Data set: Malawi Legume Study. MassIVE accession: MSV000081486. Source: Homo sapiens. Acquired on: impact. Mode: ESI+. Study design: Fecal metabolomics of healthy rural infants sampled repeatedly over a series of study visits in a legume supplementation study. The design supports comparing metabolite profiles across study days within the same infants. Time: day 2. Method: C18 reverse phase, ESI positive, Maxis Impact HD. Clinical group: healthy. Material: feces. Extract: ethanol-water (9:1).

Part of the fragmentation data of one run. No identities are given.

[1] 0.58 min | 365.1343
{"moz": [102.001, 165.040, 167.016, 179.983, 194.073, 205.101, 230.083, 234.095, 237.115, 265.984, 278.942, 295.960, 303.226, 329.870, 339.218, 347.139, 357.769, 365.138], "intensity": [58, 55, 73, 97, 55, 82, 64, 76, 58, 79, 82, 55, 52, 82, 58, 97, 61, 999]}

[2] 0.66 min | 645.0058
{"moz": [83.019, 149.059, 163.074, 180.941, 315.126, 322.855, 336.860, 382.966, 497.760, 503.239, 513.585, 523.425, 530.038, 556.895, 622.015, 624.866, 625.757, 645.010], "intensity": [359, 484, 375, 406, 375, 390, 359, 453, 500, 359, 406, 484, 515, 515, 531, 468, 375, 999]}

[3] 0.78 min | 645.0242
{"moz": [219.967, 284.992, 300.855, 332.213, 363.085, 365.150, 390.071, 399.076, 423.869, 434.888, 444.927, 448.486, 480.774, 497.820, 502.306, 533.950, 559.141, 602.041], "intensity": [487, 615, 820, 589, 461, 461, 538, 487, 615, 564, 717, 615, 589, 948, 589, 999, 538, 692]}

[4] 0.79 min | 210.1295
{"moz": [81.077, 84.960, 112.057, 126.053, 133.071, 136.993, 137.097, 147.142, 153.049, 157.015, 168.076, 170.001, 175.029, 177.043, 191.109, 192.940, 197.009, 201.013], "intensity": [864, 702, 783, 702, 999, 810, 648, 756, 837, 783, 540, 540, 729, 729, 702, 702, 567, 648]}

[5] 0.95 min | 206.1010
{"moz": [115.054, 117.068, 118.067, 130.066, 132.072, 143.074, 144.083, 146.059, 147.064, 155.060, 159.085, 164.012, 170.058, 179.003, 183.047, 188.072, 189.073, 206.101], "intensity": [31, 32, 153, 31, 27, 51, 68, 350, 54, 36, 33, 37, 54, 29, 29, 999, 114, 46]}

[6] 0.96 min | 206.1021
{"moz": [106.042, 118.066, 130.065, 132.083, 142.061, 143.072, 144.079, 146.059, 150.042, 159.090, 163.003, 170.057, 182.972, 188.072, 188.110, 189.076, 195.048, 206.103], "intensity": [19, 69, 26, 40, 18, 22, 48, 291, 16, 108, 16, 16, 17, 999, 25, 135, 15, 32]}

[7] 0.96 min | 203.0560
{"moz": [89.970, 98.988, 115.060, 117.057, 118.061, 121.066, 123.118, 129.020, 132.082, 132.983, 137.057, 143.073, 146.060, 147.064, 151.986, 170.055, 185.976, 188.070], "intensity": [77, 82, 129, 82, 53, 135, 71, 60, 160, 73, 60, 62, 323, 53, 53, 55, 64, 999]}

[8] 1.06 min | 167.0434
{"moz": [84.960, 102.970, 111.078, 120.081, 120.983, 121.085, 123.006, 124.087, 125.986, 126.986, 143.995, 149.064, 151.015, 154.973, 162.008], "intensity": [999, 59, 91, 76, 73, 73, 105, 182, 299, 79, 73, 59, 59, 79, 185]}

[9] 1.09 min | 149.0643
{"moz": [84.960, 87.044, 97.009, 97.990, 102.058, 105.035, 113.020, 132.004], "intensity": [390, 375, 437, 375, 312, 999, 312, 297]}

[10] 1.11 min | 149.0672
{"moz": [80.994, 88.955, 105.017, 105.034, 105.963, 106.985, 111.042, 116.985, 130.087, 130.967, 132.002, 146.050], "intensity": [128, 150, 150, 999, 150, 150, 229, 128, 550, 250, 307, 164]}

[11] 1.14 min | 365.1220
{"moz": [113.099, 129.102, 198.961, 212.854, 216.005, 219.027, 236.081, 265.114, 292.986, 295.935, 303.039, 305.831, 316.061, 329.098, 330.030, 345.961, 355.207, 363.172], "intensity": [476, 666, 547, 737, 690, 571, 594, 785, 999, 594, 975, 927, 500, 594, 642, 571, 594, 666]}

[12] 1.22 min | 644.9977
{"moz": [222.020, 265.025, 318.101, 334.158, 337.105, 339.216, 341.221, 362.000, 365.983, 419.807, 422.144, 448.003, 486.658, 510.512, 547.081, 555.873, 578.417, 622.040], "intensity": [371, 314, 485, 343, 999, 300, 371, 371, 428, 385, 371, 343, 543, 571, 300, 328, 442, 300]}

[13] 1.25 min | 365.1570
{"moz": [167.074, 193.039, 198.969, 200.923, 207.053, 208.051, 211.949, 212.963, 217.930, 219.004, 227.041, 234.932, 250.073, 273.999, 293.167, 337.196, 339.224, 341.750], "intensity": [799, 425, 674, 599, 699, 574, 599, 749, 474, 774, 999, 924, 474, 599, 474, 624, 799, 799]}

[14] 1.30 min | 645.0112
{"moz": [149.063, 223.934, 237.063, 246.919, 321.156, 337.110, 349.875, 353.954, 365.067, 371.210, 453.897, 484.080, 503.381, 512.539, 519.874, 547.673, 609.276, 617.971], "intensity": [609, 359, 437, 390, 546, 999, 484, 421, 437, 359, 578, 375, 500, 484, 531, 593, 390, 624]}

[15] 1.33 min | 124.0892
{"moz": [80.051, 84.960, 97.989, 100.945, 108.045, 119.034, 124.087], "intensity": [67, 55, 61, 86, 104, 61, 999]}

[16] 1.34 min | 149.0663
{"moz": [88.015, 93.069, 97.968, 105.035, 122.018, 130.087, 132.002, 132.103, 133.010, 142.056, 145.013], "intensity": [290, 215, 269, 999, 236, 269, 494, 440, 247, 172, 204]}

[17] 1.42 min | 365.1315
{"moz": [133.087, 142.075, 164.991, 192.890, 201.023, 205.035, 220.028, 223.144, 245.029, 246.996, 290.900, 324.967, 335.035, 348.165, 355.219, 357.230, 363.064, 363.208], "intensity": [500, 568, 613, 522, 522, 613, 863, 704, 681, 658, 454, 522, 409, 613, 999, 658, 409, 454]}

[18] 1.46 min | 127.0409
{"moz": [81.035, 84.049, 84.959, 98.066, 102.972, 127.038], "intensity": [62, 67, 672, 59, 89, 999]}

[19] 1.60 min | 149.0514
{"moz": [80.995, 95.049, 105.036, 117.015, 120.026, 120.982, 121.061, 122.019, 130.027, 130.089, 146.029], "intensity": [220, 275, 999, 156, 156, 220, 183, 293, 238, 257, 229]}

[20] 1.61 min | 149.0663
{"moz": [78.041, 95.086, 104.005, 105.035, 130.090, 132.053, 145.986], "intensity": [262, 262, 262, 999, 212, 182, 212]}

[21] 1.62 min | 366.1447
{"moz": [134.046, 162.058, 188.036, 203.107, 220.022, 261.297, 337.204, 338.056, 339.169, 351.081, 359.247], "intensity": [363, 999, 681, 613, 454, 613, 590, 545, 500, 681, 795]}

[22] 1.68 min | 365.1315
{"moz": [112.921, 158.932, 201.131, 210.880, 237.009, 252.912, 260.998, 263.088, 263.124, 274.984, 275.149, 293.075, 303.185, 323.141, 343.869, 351.161, 361.723, 365.135], "intensity": [63, 54, 80, 54, 74, 54, 74, 65, 60, 102, 68, 77, 77, 63, 51, 83, 71, 999]}

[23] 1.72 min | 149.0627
{"moz": [100.077, 104.022, 105.033, 132.003, 134.009, 137.026, 145.986, 149.060], "intensity": [62, 62, 258, 46, 50, 69, 62, 999]}

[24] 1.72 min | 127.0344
{"moz": [83.084, 84.960, 84.991, 86.062, 102.970, 109.031, 117.985, 120.985], "intensity": [256, 999, 248, 248, 804, 186, 159, 212]}

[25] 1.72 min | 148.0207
{"moz": [81.034, 87.042, 88.027, 96.050, 97.029, 97.988, 105.032, 125.040, 129.005, 130.004, 131.000, 136.950, 137.043, 148.018], "intensity": [235, 224, 652, 224, 999, 387, 744, 571, 306, 214, 204, 255, 204, 285]}

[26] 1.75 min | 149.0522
{"moz": [97.991, 99.025, 102.968, 105.035, 105.960, 110.008, 116.004, 127.991, 134.904, 135.033, 136.996], "intensity": [147, 238, 229, 999, 147, 248, 339, 211, 165, 202, 183]}

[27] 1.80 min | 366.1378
{"moz": [122.064, 173.086, 177.055, 198.947, 205.028, 221.237, 221.973, 237.140, 243.098, 261.018, 275.157, 285.848, 296.031, 303.110, 304.802, 323.973, 327.113, 349.014], "intensity": [736, 500, 447, 579, 762, 710, 762, 973, 973, 447, 552, 500, 447, 631, 605, 999, 500, 500]}

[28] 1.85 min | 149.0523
{"moz": [87.983, 88.014, 95.051, 99.008, 99.027, 104.028, 105.034, 115.998, 122.020, 134.054, 136.082, 138.040], "intensity": [94, 131, 131, 89, 178, 126, 999, 146, 120, 152, 131, 141]}

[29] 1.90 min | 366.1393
{"moz": [91.055, 175.107, 196.065, 206.038, 241.952, 255.902, 260.934, 269.178, 271.082, 280.126, 285.061, 287.015, 304.108, 309.022, 337.207, 339.210, 355.940, 366.135], "intensity": [269, 269, 236, 224, 326, 359, 213, 236, 258, 258, 370, 359, 382, 258, 359, 292, 224, 999]}

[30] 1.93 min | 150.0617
{"moz": [89.058, 96.992, 105.033, 114.092, 127.041, 128.023, 129.041, 132.004, 146.025, 150.062], "intensity": [287, 397, 999, 328, 575, 753, 342, 588, 342, 370]}

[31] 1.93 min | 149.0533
{"moz": [77.038, 88.035, 95.048, 105.035, 117.006, 120.984, 121.065, 122.017, 124.017, 127.010, 127.131, 131.931, 132.006], "intensity": [181, 165, 252, 999, 197, 157, 126, 267, 181, 165, 220, 228, 346]}

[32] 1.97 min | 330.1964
{"moz": [106.038, 149.061, 149.092, 150.061, 155.184, 159.012, 183.117, 189.051, 198.918, 209.083, 215.149, 231.056, 234.076, 245.067, 263.086, 305.890, 306.144, 310.923], "intensity": [50, 999, 52, 127, 57, 54, 48, 54, 52, 83, 59, 61, 54, 121, 52, 52, 59, 71]}

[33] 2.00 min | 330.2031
{"moz": [98.061, 99.043, 101.068, 105.034, 149.060, 156.078, 167.117, 169.014, 172.026, 195.966, 229.952, 247.011, 272.134, 283.009, 287.063, 295.970, 318.087, 324.922], "intensity": [99, 71, 83, 102, 999, 71, 71, 68, 71, 77, 92, 74, 89, 96, 74, 80, 71, 89]}

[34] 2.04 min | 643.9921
{"moz": [125.030, 149.057, 296.945, 308.691, 328.813, 389.041, 393.484, 434.833, 460.997, 480.884, 483.462, 484.272, 488.661, 559.033, 577.559, 594.467, 603.247, 641.015], "intensity": [770, 742, 713, 742, 657, 884, 770, 884, 827, 770, 742, 742, 742, 713, 914, 999, 827, 971]}

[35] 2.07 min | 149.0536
{"moz": [105.033, 105.962, 116.010, 138.001], "intensity": [999, 218, 218, 187]}

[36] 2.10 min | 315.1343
{"moz": [105.034, 115.041, 116.069, 130.041, 145.106, 149.060, 150.064, 170.024, 234.077, 239.932, 240.034, 245.069, 245.889, 256.132, 259.093, 268.085, 274.053, 288.947], "intensity": [130, 27, 29, 21, 20, 999, 151, 28, 26, 29, 35, 25, 24, 23, 25, 39, 22, 22]}

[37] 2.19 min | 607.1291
{"moz": [151.037, 238.041, 271.033, 290.015, 337.107, 338.105, 363.014, 365.143, 388.967, 403.981, 435.511, 463.042, 466.991, 476.954, 485.989, 535.157, 547.965, 605.262], "intensity": [37, 30, 34, 38, 999, 147, 102, 47, 41, 32, 30, 30, 32, 34, 30, 32, 33, 43]}

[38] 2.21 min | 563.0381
{"moz": [199.066, 215.035, 266.037, 279.928, 283.761, 292.958, 293.015, 294.017, 295.006, 311.014, 312.010, 324.885, 329.080, 334.028, 337.110, 345.002, 439.189, 458.095], "intensity": [59, 65, 114, 65, 78, 86, 999, 235, 78, 106, 106, 65, 63, 65, 96, 76, 67, 65]}

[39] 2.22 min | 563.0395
{"moz": [155.998, 261.020, 271.028, 272.012, 292.936, 292.981, 293.014, 294.014, 295.009, 306.731, 311.020, 313.020, 364.009, 405.010, 415.062, 465.989, 480.880, 520.027], "intensity": [76, 62, 114, 60, 67, 69, 999, 201, 250, 60, 140, 74, 107, 62, 67, 76, 74, 62]}

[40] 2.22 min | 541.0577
{"moz": [108.043, 156.014, 157.013, 199.078, 200.760, 201.043, 243.867, 267.990, 271.029, 274.132, 363.009, 404.100, 409.018, 450.479, 456.427, 462.264, 494.922, 518.708], "intensity": [138, 403, 103, 65, 68, 65, 68, 96, 999, 86, 73, 73, 70, 73, 83, 106, 81, 65]}

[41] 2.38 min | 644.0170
{"moz": [93.975, 223.025, 244.996, 256.070, 273.896, 302.031, 326.948, 337.108, 339.225, 340.045, 391.335, 398.983, 431.420, 440.955, 479.116, 483.924, 496.298, 644.009], "intensity": [79, 89, 76, 70, 92, 70, 73, 79, 87, 89, 70, 103, 70, 73, 70, 70, 111, 999]}

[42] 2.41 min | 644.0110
{"moz": [199.073, 226.027, 240.988, 258.032, 330.103, 405.478, 411.951, 451.165, 456.328, 460.878, 496.030, 520.311, 529.119, 541.050, 574.882, 638.722, 641.001, 644.015], "intensity": [79, 106, 103, 88, 91, 82, 88, 79, 91, 79, 112, 118, 109, 97, 85, 88, 167, 999]}

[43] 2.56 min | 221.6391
{"moz": [84.081, 95.050, 107.050, 108.052, 121.065, 149.062, 171.145, 176.071, 187.972, 194.088, 197.013, 201.008, 206.085, 206.117, 206.959, 207.036, 207.119, 213.161], "intensity": [24, 43, 999, 84, 57, 52, 33, 21, 22, 25, 28, 22, 39, 343, 31, 28, 23, 25]}

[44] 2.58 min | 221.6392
{"moz": [77.040, 84.960, 97.994, 106.022, 107.049, 108.052, 121.063, 122.072, 129.015, 146.065, 146.170, 162.995, 177.069, 186.066, 206.083, 206.117, 207.121, 220.133], "intensity": [17, 16, 20, 18, 999, 54, 94, 25, 21, 19, 18, 15, 21, 21, 26, 242, 142, 18]}

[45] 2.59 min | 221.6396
{"moz": [77.038, 95.049, 99.094, 101.998, 107.050, 108.052, 109.054, 121.068, 132.047, 139.096, 149.060, 150.072, 161.000, 177.022, 206.116, 207.120, 208.117, 220.081], "intensity": [37, 27, 30, 47, 999, 111, 33, 51, 32, 32, 72, 28, 36, 32, 236, 58, 33, 30]}

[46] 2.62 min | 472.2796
{"moz": [137.064, 147.043, 177.055, 178.060, 206.118, 235.147, 236.129, 237.135, 276.211, 277.216, 294.222, 306.216, 307.200, 307.239, 324.234, 401.209, 470.265, 472.282], "intensity": [36, 34, 33, 45, 167, 64, 256, 69, 44, 31, 89, 34, 89, 33, 78, 33, 72, 999]}

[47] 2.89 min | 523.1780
{"moz": [137.061, 145.027, 177.055, 196.060, 217.049, 218.935, 248.127, 250.146, 251.146, 257.009, 267.171, 337.088, 341.010, 345.104, 443.189, 443.224, 464.983, 523.177], "intensity": [117, 241, 949, 94, 94, 147, 94, 219, 108, 153, 672, 105, 94, 197, 100, 139, 133, 999]}

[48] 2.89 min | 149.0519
{"moz": [84.048, 105.030, 107.019, 130.012, 132.005, 136.980], "intensity": [255, 999, 201, 287, 155, 201]}

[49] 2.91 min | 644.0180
{"moz": [169.085, 186.091, 213.022, 213.126, 349.090, 363.116, 367.038, 376.943, 415.078, 417.263, 433.256, 455.969, 526.069, 549.455, 593.260, 597.567, 641.258, 644.014], "intensity": [51, 51, 57, 51, 49, 49, 51, 101, 53, 55, 66, 49, 55, 57, 72, 57, 55, 999]}

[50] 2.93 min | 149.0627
{"moz": [95.050, 104.010, 105.033, 119.100, 124.014, 126.035, 130.085, 131.939, 132.016, 132.092, 138.028, 149.061], "intensity": [28, 26, 110, 35, 35, 31, 35, 47, 53, 36, 39, 999]}

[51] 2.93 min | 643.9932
{"moz": [140.069, 165.028, 177.129, 183.116, 290.023, 337.104, 339.120, 411.125, 420.822, 429.014, 439.112, 441.073, 466.049, 467.233, 504.266, 552.798, 582.730, 587.903], "intensity": [666, 999, 666, 717, 769, 769, 692, 999, 666, 692, 845, 666, 897, 845, 999, 999, 897, 666]}

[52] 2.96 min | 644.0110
{"moz": [222.152, 223.160, 248.980, 311.141, 320.919, 329.371, 335.000, 387.031, 407.018, 436.108, 438.026, 478.999, 521.517, 575.789, 598.422, 637.595, 641.267, 644.009], "intensity": [67, 67, 61, 83, 114, 72, 72, 81, 72, 86, 67, 67, 97, 75, 64, 83, 92, 999]}

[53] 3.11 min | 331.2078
{"moz": [95.007, 105.068, 120.082, 149.060, 151.094, 185.040, 198.080, 205.970, 212.093, 217.075, 224.089, 253.089, 264.965, 299.126, 305.192, 329.160, 329.199, 331.210], "intensity": [51, 49, 51, 976, 62, 45, 51, 53, 41, 47, 49, 41, 55, 47, 45, 45, 115, 999]}

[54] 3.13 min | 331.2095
{"moz": [105.042, 123.066, 149.060, 150.066, 157.125, 170.998, 191.067, 205.011, 214.889, 246.109, 263.069, 274.005, 274.170, 281.036, 315.988, 329.156, 329.197, 331.210], "intensity": [67, 38, 853, 117, 38, 35, 34, 44, 38, 35, 38, 40, 37, 53, 43, 43, 154, 999]}

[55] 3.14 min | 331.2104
{"moz": [149.039, 149.060, 150.059, 177.053, 186.178, 228.069, 246.045, 254.869, 257.056, 272.145, 281.075, 289.042, 297.064, 313.189, 316.802, 329.160, 329.193, 331.208], "intensity": [69, 582, 66, 25, 25, 36, 31, 24, 25, 25, 28, 26, 25, 29, 24, 58, 155, 999]}

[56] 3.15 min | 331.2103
{"moz": [105.033, 131.067, 147.120, 149.061, 150.067, 168.038, 241.107, 247.162, 255.034, 264.107, 270.298, 294.745, 302.902, 322.112, 327.853, 329.158, 329.200, 331.210], "intensity": [32, 18, 17, 430, 16, 16, 18, 18, 18, 17, 16, 24, 20, 17, 18, 34, 54, 999]}

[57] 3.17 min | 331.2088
{"moz": [87.048, 105.032, 111.091, 131.089, 140.066, 143.122, 147.089, 149.060, 150.064, 187.082, 192.911, 217.045, 260.826, 263.925, 271.116, 303.188, 329.194, 331.209], "intensity": [24, 30, 16, 22, 21, 19, 15, 355, 34, 19, 18, 25, 29, 21, 18, 19, 62, 999]}

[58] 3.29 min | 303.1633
{"moz": [98.989, 124.079, 125.079, 175.040, 175.113, 180.076, 180.102, 182.110, 185.074, 196.002, 209.126, 242.099, 245.050, 256.099, 257.077, 257.126, 265.186, 276.011], "intensity": [74, 82, 126, 66, 68, 74, 999, 96, 82, 77, 60, 63, 90, 71, 63, 63, 77, 101]}

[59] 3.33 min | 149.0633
{"moz": [105.034, 106.036, 132.000, 138.980], "intensity": [999, 200, 225, 225]}

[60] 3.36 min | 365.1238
{"moz": [105.034, 118.087, 143.001, 182.189, 182.990, 201.079, 206.098, 207.026, 224.934, 251.078, 269.893, 272.002, 292.796, 304.959, 312.082, 319.202, 343.175, 356.194], "intensity": [551, 428, 571, 857, 571, 571, 489, 999, 489, 408, 428, 571, 754, 510, 489, 652, 551, 448]}

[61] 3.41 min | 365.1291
{"moz": [84.081, 100.087, 119.085, 137.106, 146.025, 148.104, 154.995, 162.057, 182.205, 189.087, 198.906, 249.030, 317.122, 320.189, 327.266, 340.249, 343.063, 360.859], "intensity": [617, 882, 911, 999, 705, 882, 676, 764, 852, 852, 558, 705, 705, 735, 794, 852, 617, 647]}

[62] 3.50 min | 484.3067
{"moz": [158.025, 174.072, 190.969, 269.040, 278.094, 278.182, 296.890, 299.101, 316.937, 337.108, 354.075, 415.105, 415.412, 417.959, 425.157, 443.228, 482.147, 484.307], "intensity": [59, 56, 52, 51, 73, 71, 56, 54, 51, 201, 59, 59, 63, 69, 95, 52, 52, 999]}

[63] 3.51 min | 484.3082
{"moz": [132.966, 136.060, 183.115, 199.095, 220.134, 281.921, 337.106, 350.218, 355.014, 403.195, 405.109, 413.270, 433.007, 440.929, 465.941, 482.252, 482.401, 484.308], "intensity": [33, 28, 55, 32, 38, 38, 121, 33, 29, 40, 31, 31, 34, 32, 31, 33, 39, 999]}

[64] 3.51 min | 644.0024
{"moz": [86.093, 110.975, 170.057, 181.124, 215.039, 230.063, 239.113, 250.937, 311.138, 334.973, 366.173, 367.232, 386.932, 413.194, 551.107, 554.827, 585.065, 644.005], "intensity": [103, 87, 90, 100, 97, 110, 84, 100, 84, 90, 103, 90, 84, 84, 132, 87, 90, 999]}

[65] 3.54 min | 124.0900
{"moz": [84.045, 84.061, 96.052, 124.087], "intensity": [75, 107, 49, 999]}

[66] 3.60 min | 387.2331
{"moz": [89.060, 128.062, 143.088, 171.114, 177.074, 201.058, 207.079, 267.105, 317.351, 327.186, 343.173, 362.073, 366.665, 371.257, 373.043, 375.958, 383.913, 387.237], "intensity": [116, 116, 294, 120, 137, 104, 104, 104, 120, 108, 124, 104, 112, 373, 112, 158, 112, 999]}

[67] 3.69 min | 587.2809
{"moz": [136.075, 164.070, 180.102, 211.126, 212.129, 225.138, 265.136, 269.132, 270.133, 283.140, 329.144, 330.155, 343.165, 344.170, 464.225, 465.228, 466.230, 467.238], "intensity": [17, 24, 14, 43, 14, 21, 16, 27, 12, 23, 14, 16, 999, 133, 27, 21, 45, 44]}

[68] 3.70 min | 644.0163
{"moz": [147.052, 207.021, 276.970, 322.118, 327.063, 422.148, 426.247, 454.734, 471.240, 498.999, 499.161, 543.936, 577.200, 583.732, 611.340, 615.981, 622.034, 644.015], "intensity": [84, 84, 106, 87, 119, 87, 110, 90, 97, 87, 116, 84, 87, 84, 116, 90, 90, 999]}

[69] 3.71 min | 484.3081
{"moz": [168.097, 174.028, 226.010, 227.038, 245.071, 265.141, 321.061, 337.065, 337.104, 338.100, 353.162, 386.008, 402.036, 429.283, 436.070, 446.100, 481.241, 484.309], "intensity": [63, 54, 88, 63, 70, 49, 58, 121, 195, 81, 58, 56, 49, 51, 67, 49, 63, 999]}

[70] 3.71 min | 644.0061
{"moz": [177.048, 229.121, 240.100, 267.159, 270.958, 282.021, 283.900, 306.141, 337.119, 370.964, 413.679, 422.403, 450.092, 456.503, 527.949, 529.714, 641.087, 644.010], "intensity": [76, 85, 110, 76, 79, 74, 93, 85, 113, 85, 85, 159, 110, 102, 76, 119, 105, 999]}

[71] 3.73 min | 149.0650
{"moz": [105.036, 117.061, 119.068, 126.970, 132.003], "intensity": [999, 209, 230, 274, 187]}

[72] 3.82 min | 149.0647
{"moz": [77.038, 104.006, 105.039, 106.052, 118.988, 122.019], "intensity": [458, 520, 999, 500, 583, 333]}

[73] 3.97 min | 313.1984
{"moz": [93.038, 105.032, 106.039, 120.075, 149.059, 186.105, 192.028, 211.926, 212.004, 212.163, 227.114, 252.885, 261.024, 262.115, 271.152, 273.095, 311.128, 313.200], "intensity": [30, 42, 33, 37, 999, 41, 33, 32, 39, 30, 30, 32, 31, 36, 42, 33, 37, 307]}

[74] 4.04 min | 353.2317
{"moz": [115.083, 125.115, 143.997, 147.049, 163.142, 166.991, 208.960, 233.083, 250.946, 256.019, 302.924, 310.188, 327.994, 332.412, 340.142, 343.166, 351.235, 353.228], "intensity": [82, 77, 93, 80, 98, 85, 82, 82, 90, 103, 90, 106, 88, 95, 121, 93, 82, 999]}
